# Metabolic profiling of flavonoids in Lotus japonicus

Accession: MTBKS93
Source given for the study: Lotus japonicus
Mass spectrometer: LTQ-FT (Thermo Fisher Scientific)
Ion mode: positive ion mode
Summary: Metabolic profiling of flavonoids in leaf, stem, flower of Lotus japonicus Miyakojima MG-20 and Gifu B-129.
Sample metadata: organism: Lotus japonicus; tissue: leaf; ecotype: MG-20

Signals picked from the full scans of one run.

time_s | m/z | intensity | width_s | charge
23 | 250.209 | 1.4e4 | 26 | -
26 | 829.388 | 6.0e3 | 27 | -
34 | 224.186 | 1.3e4 | 42 | -
34 | 236.184 | 6.5e3 | 31 | -
38 | 563.346 | 9.1e3 | 38 | -
38 | 308.001 | 6.0e3 | 80 | -
38 | 375.234 | 4.9e3 | 45 | -
41 | 267.236 | 1.1e4 | 19 | -
45 | 1123.790 | 5.4e3 | 98 | -
49 | 270.141 | 4.9e3 | 31 | -
53 | 236.184 | 8.8e3 | 23 | -
53 | 224.935 | 2.6e3 | 41 | -
57 | 405.706 | 5.8e3 | 60 | -
61 | 560.366 | 4.1e3 | 23 | -
64 | 405.459 | 1.4e4 | 111 | -
68 | 272.191 | 1.3e4 | 33 | -
68 | 1124.740 | 7.5e3 | 68 | -
68 | 609.259 | 6.5e3 | 42 | -
68 | 367.235 | 5.2e3 | 122 | -
72 | 224.185 | 1.1e4 | 26 | -
72 | 252.217 | 6.4e3 | 41 | -
72 | 1123.811 | 4.8e3 | 30 | -
79 | 1125.611 | 4.8e3 | 84 | -
83 | 309.997 | 7.2e3 | 41 | -
83 | 378.045 | 2.6e3 | 26 | -
87 | 207.159 | 7.3e3 | 49 | -
87 | 551.337 | 5.1e3 | 96 | -
87 | 573.376 | 4.9e3 | 64 | -
87 | 270.140 | 4.8e3 | 142 | -
87 | 372.910 | 4.5e3 | 41 | -
87 | 1124.539 | 3.6e3 | 64 | -
90 | 570.314 | 4.0e3 | 122 | -
94 | 377.042 | 2.2e4 | 49 | -
94 | 224.186 | 1.2e4 | 85 | -
94 | 552.353 | 5.0e3 | 34 | -
98 | 376.033 | 2.1e4 | 27 | -
98 | 1088.686 | 5.8e3 | 27 | -
98 | 382.029 | 5.4e3 | 27 | -
98 | 372.905 | 3.7e3 | 27 | -
102 | 207.159 | 9.9e3 | 58 | -
102 | 203.095 | 6.9e3 | 122 | -
102 | 560.368 | 3.8e3 | 31 | -
106 | 378.029 | 1.9e4 | 16 | -
106 | 816.985 | 6.2e3 | 45 | -
106 | 275.425 | 3.5e3 | 31 | -
114 | 377.042 | 2.1e4 | 74 | -
114 | 374.900 | 1.1e4 | 46 | 3
114 | 229.141 | 5.7e3 | 70 | -
114 | 280.924 | 4.7e3 | 19 | -
117 | 267.236 | 1.2e4 | 50 | -
117 | 381.035 | 9.0e3 | 19 | -
121 | 1146.711 | 5.9e3 | 115 | -
121 | 367.230 | 5.8e3 | 177 | -
121 | 810.376 | 4.1e3 | 31 | -
125 | 252.217 | 6.3e3 | 104 | -
125 | 559.856 | 4.8e3 | 54 | -
129 | 563.347 | 6.1e3 | 46 | -
133 | 272.191 | 9.2e3 | 46 | -
144 | 250.209 | 9.5e3 | 23 | -
144 | 1123.740 | 7.3e3 | 47 | -
144 | 405.710 | 5.7e3 | 85 | -
156 | 1124.608 | 9.2e3 | 78 | -
156 | 405.211 | 9.1e3 | 31 | -
156 | 1101.627 | 5.5e3 | 74 | -
164 | 207.159 | 7.6e3 | 35 | -
168 | 818.982 | 1.0e4 | 28 | -
168 | 267.236 | 7.5e3 | 70 | -
172 | 563.346 | 4.5e3 | 20 | -
172 | 367.569 | 3.4e3 | 47 | -
176 | 280.922 | 4.8e3 | 83 | -
176 | 281.167 | 3.1e3 | 43 | -
180 | 250.209 | 1.3e4 | 55 | -
180 | 1123.796 | 4.7e3 | 27 | -
184 | 816.985 | 1.2e4 | 98 | -
184 | 280.916 | 3.3e3 | 35 | -
187 | 305.144 | 4.9e3 | 51 | -
187 | 229.141 | 4.0e3 | 27 | -
191 | 252.217 | 7.4e3 | 55 | -
191 | 270.139 | 4.4e3 | 111 | -
191 | 270.141 | 3.7e3 | 47 | -
195 | 378.030 | 1.3e4 | 31 | -
195 | 1119.683 | 8.4e3 | 75 | -
195 | 812.992 | 6.4e3 | 39 | -
199 | 405.208 | 1.7e4 | 175 | -
199 | 540.947 | 1.1e4 | 43 | -
199 | 207.159 | 9.8e3 | 43 | -
199 | 811.396 | 9.7e3 | 51 | -
199 | 551.344 | 7.3e3 | 79 | -
199 | 562.849 | 5.5e3 | 39 | -
203 | 405.459 | 1.2e4 | 115 | -
203 | 367.564 | 3.9e3 | 47 | -
207 | 559.864 | 6.1e3 | 83 | -
211 | 1123.739 | 6.0e3 | 55 | -
211 | 1146.708 | 4.5e3 | 51 | -
215 | 367.234 | 4.1e3 | 126 | -
215 | 270.141 | 3.9e3 | 40 | -
219 | 235.180 | 2.2e4 | 71 | -
219 | 379.039 | 1.5e4 | 63 | -
219 | 377.042 | 1.3e4 | 99 | -
219 | 374.565 | 9.0e3 | 71 | -
219 | 381.036 | 5.8e3 | 40 | -
219 | 559.369 | 4.9e3 | 48 | -
219 | 551.335 | 4.7e3 | 79 | -
219 | 1102.622 | 2.9e3 | 29 | -
223 | 249.204 | 1.5e4 | 16 | -
223 | 814.988 | 1.2e4 | 114 | -
223 | 1110.666 | 4.5e3 | 75 | -
230 | 207.159 | 8.6e3 | 36 | -
230 | 551.846 | 4.1e3 | 28 | -
235 | 405.203 | 7.8e3 | 72 | -
235 | 405.712 | 3.6e3 | 59 | -
239 | 305.143 | 4.7e3 | 48 | -
239 | 559.855 | 4.6e3 | 43 | -
244 | 811.396 | 7.1e3 | 40 | -
244 | 280.919 | 5.9e3 | 44 | -
244 | 1123.804 | 3.8e3 | 36 | -
244 | 379.032 | 2.6e3 | 40 | -
246 | 818.914 | 8.9e3 | 32 | -
246 | 281.170 | 3.2e3 | 20 | -
250 | 652.460 | 1.0e4 | 24 | -
250 | 250.209 | 8.2e3 | 36 | -
250 | 573.378 | 4.0e3 | 20 | -
254 | 304.643 | 8.7e3 | 28 | -
254 | 203.095 | 4.3e3 | 64 | -
262 | 812.419 | 7.0e3 | 28 | -
262 | 562.359 | 3.0e3 | 32 | -
267 | 405.208 | 1.5e4 | 36 | 2
267 | 818.413 | 9.3e3 | 16 | -
267 | 267.236 | 6.9e3 | 32 | -
271 | 1246.856 | 2.3e4 | 20 | 1
271 | 378.030 | 1.1e4 | 28 | -
274 | 235.181 | 1.9e4 | 27 | -
274 | 609.258 | 4.8e3 | 20 | -
294 | 385.902 | 1.8e4 | 19 | -
298 | 333.155 | 1.3e4 | 23 | -
298 | 285.163 | 9.4e3 | 23 | -
313 | 273.955 | 2.3e4 | 41 | -
313 | 296.968 | 2.0e4 | 41 | -
317 | 213.017 | 1.5e4 | 34 | -
317 | 570.314 | 1.3e4 | 49 | -
332 | 1143.662 | 1.2e4 | 46 | -
343 | 1139.579 | 1.0e4 | 22 | -
350 | 379.891 | 7.7e3 | 25 | -
350 | 378.030 | 7.5e3 | 16 | -
354 | 609.268 | 1.7e4 | 21 | -
354 | 223.489 | 4.8e3 | 21 | -
368 | 207.159 | 4.6e3 | 21 | -
375 | 294.264 | 9.1e3 | 26 | -
379 | 307.043 | 1.7e4 | 16 | -
382 | 235.180 | 1.4e4 | 19 | -
382 | 829.894 | 1.1e4 | 39 | -
382 | 810.894 | 5.5e3 | 23 | -
390 | 377.041 | 1.2e4 | 23 | -
394 | 287.162 | 2.3e4 | 27 | -
394 | 294.264 | 1.2e4 | 46 | -
394 | 391.284 | 5.9e3 | 28 | -
398 | 1141.616 | 1.5e4 | 39 | -
398 | 305.142 | 5.4e3 | 27 | -
402 | 726.360 | 2.0e4 | 31 | -
402 | 821.198 | 1.5e4 | 20 | -
402 | 356.061 | 1.4e4 | 16 | -
406 | 376.033 | 1.3e4 | 46 | -
406 | 247.043 | 1.1e4 | 31 | -
406 | 242.087 | 7.9e3 | 23 | -
406 | 562.838 | 5.7e3 | 38 | -
410 | 562.342 | 1.8e4 | 49 | -
410 | 1118.682 | 9.0e3 | 24 | -
410 | 263.013 | 6.9e3 | 28 | -
414 | 266.233 | 2.1e4 | 54 | -
414 | 271.188 | 1.1e4 | 57 | -
414 | 1139.577 | 8.0e3 | 84 | -
414 | 405.457 | 4.4e3 | 88 | -
417 | 378.030 | 1.5e4 | 42 | -
417 | 379.888 | 8.4e3 | 162 | -
421 | 250.209 | 1.2e4 | 68 | -
421 | 405.208 | 7.5e3 | 70 | -
421 | 305.142 | 7.0e3 | 53 | -
421 | 609.259 | 5.7e3 | 96 | -
428 | 570.329 | 2.3e4 | 19 | -
428 | 569.819 | 1.4e4 | 144 | -
432 | 324.238 | 1.4e4 | 19 | -
432 | 367.230 | 6.8e3 | 31 | -
436 | 551.343 | 6.6e3 | 38 | -
440 | 348.024 | 1.1e4 | 15 | -
444 | 379.039 | 1.8e4 | 90 | -
444 | 304.641 | 1.6e4 | 143 | 2
444 | 562.844 | 9.3e3 | 92 | -
444 | 304.638 | 8.2e3 | 77 | -
444 | 374.566 | 6.8e3 | 65 | -
448 | 816.986 | 2.1e4 | 50 | -
448 | 818.983 | 1.4e4 | 54 | -
448 | 1123.604 | 6.9e3 | 208 | -
448 | 367.564 | 4.3e3 | 31 | -
451 | 814.988 | 2.0e4 | 54 | -
451 | 377.042 | 1.9e4 | 90 | -
451 | 540.613 | 8.0e3 | 42 | -
451 | 250.209 | 5.8e3 | 31 | -
451 | 376.029 | 4.4e3 | 35 | -
455 | 551.344 | 7.7e3 | 34 | -
455 | 374.900 | 2.9e3 | 38 | -
459 | 294.264 | 2.1e4 | 74 | -
459 | 559.362 | 8.0e3 | 155 | 2
459 | 381.035 | 6.7e3 | 34 | -
459 | 573.378 | 5.3e3 | 101 | -
459 | 374.889 | 3.3e3 | 50 | -
463 | 1120.730 | 1.6e4 | 203 | 1
463 | 207.159 | 7.4e3 | 86 | -
463 | 367.235 | 3.8e3 | 70 | -
467 | 266.233 | 2.3e4 | 38 | -
467 | 1174.786 | 1.0e4 | 58 | 1
467 | 378.071 | 9.9e3 | 23 | -
467 | 1118.682 | 9.8e3 | 66 | -
467 | 1146.711 | 6.9e3 | 62 | 1
471 | 255.097 | 1.1e4 | 27 | -
471 | 379.890 | 6.5e3 | 58 | -
474 | 271.188 | 1.4e4 | 39 | -
474 | 1103.216 | 4.4e3 | 43 | -
478 | 1102.632 | 4.8e3 | 16 | -
478 | 381.036 | 4.1e3 | 39 | -
482 | 1141.615 | 9.2e3 | 51 | -
482 | 366.285 | 7.0e3 | 20 | -
482 | 203.093 | 4.8e3 | 32 | -
482 | 367.230 | 4.5e3 | 94 | -
486 | 318.013 | 9.7e3 | 20 | -
486 | 570.315 | 7.8e3 | 24 | -
486 | 224.186 | 7.4e3 | 66 | -
486 | 374.892 | 5.5e3 | 71 | -
486 | 367.238 | 3.9e3 | 58 | -
490 | 380.225 | 5.9e3 | 136 | -
494 | 405.457 | 7.6e3 | 67 | -
502 | 1127.689 | 6.7e3 | 24 | -
506 | 287.162 | 1.5e4 | 36 | -
506 | 562.837 | 7.6e3 | 101 | -
510 | 374.895 | 4.7e3 | 177 | -
514 | 271.188 | 1.6e4 | 71 | -
518 | 379.890 | 5.0e3 | 63 | 3
518 | 811.396 | 4.2e3 | 55 | -
522 | 207.159 | 4.7e3 | 51 | -
530 | 235.180 | 2.1e4 | 99 | -
530 | 294.264 | 1.6e4 | 31 | -
530 | 553.262 | 8.4e3 | 75 | -
534 | 405.459 | 6.0e3 | 106 | -
534 | 1146.709 | 4.7e3 | 31 | -
537 | 224.186 | 6.7e3 | 48 | -
537 | 374.565 | 5.3e3 | 43 | -
537 | 1109.659 | 4.5e3 | 31 | -
545 | 405.208 | 9.4e3 | 272 | -
545 | 570.315 | 8.9e3 | 55 | -
545 | 540.947 | 8.5e3 | 28 | -
545 | 379.887 | 5.5e3 | 79 | 3
545 | 223.481 | 4.8e3 | 31 | -
545 | 252.217 | 4.2e3 | 31 | -
553 | 287.162 | 1.4e4 | 24 | -
553 | 405.204 | 4.7e3 | 20 | -
557 | 271.188 | 1.4e4 | 24 | -
561 | 205.082 | 8.0e3 | 28 | -
561 | 1119.683 | 7.1e3 | 79 | -
565 | 304.640 | 1.5e4 | 95 | -
565 | 380.027 | 5.2e3 | 32 | -
569 | 230.990 | 1.2e4 | 12 | -
569 | 652.987 | 9.9e3 | 27 | -
569 | 814.989 | 9.2e3 | 35 | -
569 | 207.159 | 5.7e3 | 51 | -
569 | 203.095 | 3.9e3 | 59 | -
573 | 615.021 | 1.2e4 | 29 | -
573 | 224.186 | 5.3e3 | 40 | -
573 | 374.565 | 5.1e3 | 79 | 3
573 | 562.360 | 2.7e3 | 27 | -
581 | 235.180 | 1.7e4 | 15 | -
581 | 294.264 | 1.7e4 | 56 | -
581 | 562.837 | 6.9e3 | 58 | -
581 | 816.986 | 6.7e3 | 23 | -
592 | 232.521 | 6.6e3 | 54 | -
594 | 634.008 | 9.1e3 | 52 | -
594 | 409.028 | 8.2e3 | 30 | -
594 | 405.061 | 7.6e3 | 18 | -
594 | 367.234 | 7.0e3 | 66 | -
594 | 520.985 | 6.6e3 | 31 | -
594 | 405.461 | 6.2e3 | 53 | -
597 | 266.232 | 1.7e4 | 11 | -
597 | 859.974 | 1.1e4 | 90 | -
597 | 205.013 | 7.3e3 | 36 | -
600 | 205.082 | 1.2e4 | 29 | -
600 | 553.262 | 8.3e3 | 30 | -
600 | 308.000 | 5.9e3 | 56 | -
602 | 235.180 | 2.1e4 | 33 | -
602 | 511.033 | 2.1e4 | 43 | -
602 | 550.841 | 1.9e4 | 28 | 2
602 | 256.043 | 1.6e4 | 19 | -
602 | 307.516 | 1.3e4 | 49 | -
602 | 441.979 | 1.2e4 | 33 | -
602 | 831.019 | 9.5e3 | 33 | -
602 | 520.975 | 9.1e3 | 68 | -
602 | 202.018 | 8.6e3 | 33 | -
602 | 367.237 | 7.2e3 | 33 | -
602 | 205.011 | 4.2e3 | 65 | -
605 | 807.062 | 2.1e4 | 42 | -
605 | 829.032 | 1.6e4 | 72 | -
605 | 202.017 | 1.1e4 | 36 | -
605 | 378.028 | 9.2e3 | 11 | -
605 | 405.459 | 6.9e3 | 90 | -
605 | 207.159 | 6.8e3 | 14 | -
605 | 404.531 | 6.5e3 | 27 | -
605 | 202.016 | 5.9e3 | 36 | -
608 | 551.342 | 1.1e4 | 14 | -
608 | 367.230 | 6.7e3 | 74 | -
608 | 305.143 | 6.5e3 | 68 | -
608 | 299.530 | 5.3e3 | 30 | -
608 | 713.005 | 4.8e3 | 37 | -
608 | 1124.610 | 4.2e3 | 43 | -
611 | 1104.705 | 2.3e4 | 40 | -
611 | 409.019 | 2.2e4 | 80 | -
611 | 304.641 | 1.8e4 | 84 | 2
611 | 611.288 | 1.6e4 | 129 | -
611 | 234.061 | 1.4e4 | 25 | -
611 | 423.017 | 1.0e4 | 30 | -
611 | 405.211 | 7.7e3 | 42 | -
613 | 210.061 | 2.1e4 | 36 | -
613 | 438.981 | 2.1e4 | 42 | -
613 | 616.026 | 7.9e3 | 39 | -
613 | 626.020 | 7.2e3 | 19 | -
613 | 203.095 | 5.7e3 | 33 | -
613 | 308.016 | 5.7e3 | 57 | -
616 | 367.564 | 6.2e3 | 36 | -
619 | 304.642 | 1.7e4 | 23 | 2
619 | 437.973 | 1.5e4 | 80 | -
619 | 203.515 | 5.5e3 | 42 | -
621 | 846.013 | 7.6e3 | 29 | -
621 | 205.013 | 4.7e3 | 77 | -
624 | 266.233 | 2.3e4 | 28 | -
624 | 652.990 | 9.8e3 | 60 | -
624 | 271.188 | 8.8e3 | 28 | -
624 | 408.034 | 6.2e3 | 38 | -
627 | 287.161 | 5.8e3 | 12 | -
630 | 540.947 | 1.5e4 | 46 | 3
630 | 294.264 | 1.3e4 | 20 | -
633 | 483.030 | 8.2e3 | 21 | -
633 | 1139.610 | 6.6e3 | 24 | -
636 | 551.855 | 1.3e4 | 26 | -
636 | 1142.659 | 7.8e3 | 18 | -
636 | 224.186 | 5.7e3 | 23 | -
636 | 203.094 | 3.7e3 | 41 | -
639 | 540.612 | 2.1e4 | 29 | -
639 | 467.052 | 7.3e3 | 29 | -
639 | 1087.680 | 5.8e3 | 29 | -
639 | 203.516 | 3.4e3 | 29 | -
639 | 299.529 | 3.4e3 | 23 | -
642 | 230.990 | 2.0e4 | 12 | -
642 | 405.038 | 6.5e3 | 23 | -
642 | 520.024 | 4.7e3 | 26 | -
645 | 266.233 | 1.8e4 | 11 | -
645 | 412.069 | 1.3e4 | 41 | -
645 | 405.061 | 9.4e3 | 23 | -
645 | 205.082 | 6.7e3 | 26 | -
645 | 496.123 | 4.9e3 | 20 | -
645 | 409.014 | 4.6e3 | 38 | -
648 | 235.180 | 1.9e4 | 32 | -
648 | 617.087 | 7.1e3 | 20 | -
648 | 367.135 | 7.0e3 | 41 | -
648 | 305.142 | 6.0e3 | 194 | -
648 | 569.833 | 4.5e3 | 32 | -
648 | 404.530 | 3.7e3 | 20 | -
651 | 307.518 | 2.1e4 | 41 | -
651 | 407.043 | 1.5e4 | 35 | -
651 | 210.061 | 1.5e4 | 29 | -
651 | 234.061 | 8.7e3 | 20 | -
651 | 407.025 | 5.8e3 | 21 | -
651 | 203.095 | 4.7e3 | 20 | -
651 | 1126.641 | 4.1e3 | 50 | -
654 | 232.521 | 7.7e3 | 47 | -
654 | 1037.034 | 4.2e3 | 26 | -
656 | 294.264 | 1.2e4 | 32 | -
656 | 256.043 | 7.2e3 | 32 | -
656 | 551.335 | 4.3e3 | 79 | -
659 | 637.017 | 1.2e4 | 64 | -
659 | 619.028 | 9.6e3 | 18 | -
659 | 423.018 | 7.1e3 | 32 | -
659 | 374.900 | 5.1e3 | 98 | -
659 | 808.066 | 4.8e3 | 15 | -
659 | 405.462 | 4.4e3 | 35 | -
662 | 266.232 | 1.8e4 | 15 | 1
665 | 235.181 | 1.6e4 | 30 | -
665 | 380.027 | 6.0e3 | 43 | -
669 | 280.919 | 3.4e3 | 40 | -
675 | 323.110 | 1.0e4 | 26 | -
675 | 224.185 | 6.7e3 | 31 | -
675 | 562.849 | 5.0e3 | 55 | -
678 | 612.819 | 1.3e4 | 60 | -
678 | 1118.680 | 8.3e3 | 93 | -
678 | 1123.604 | 7.0e3 | 52 | 1
682 | 271.188 | 1.5e4 | 68 | -
682 | 294.264 | 1.4e4 | 52 | -
682 | 287.162 | 1.1e4 | 65 | -
686 | 374.565 | 7.5e3 | 70 | -
690 | 405.459 | 8.1e3 | 90 | -
690 | 1121.733 | 5.4e3 | 32 | -
690 | 1119.682 | 5.3e3 | 53 | -
690 | 203.094 | 2.6e3 | 43 | -
694 | 570.829 | 1.4e4 | 193 | -
694 | 570.062 | 9.6e3 | 20 | -
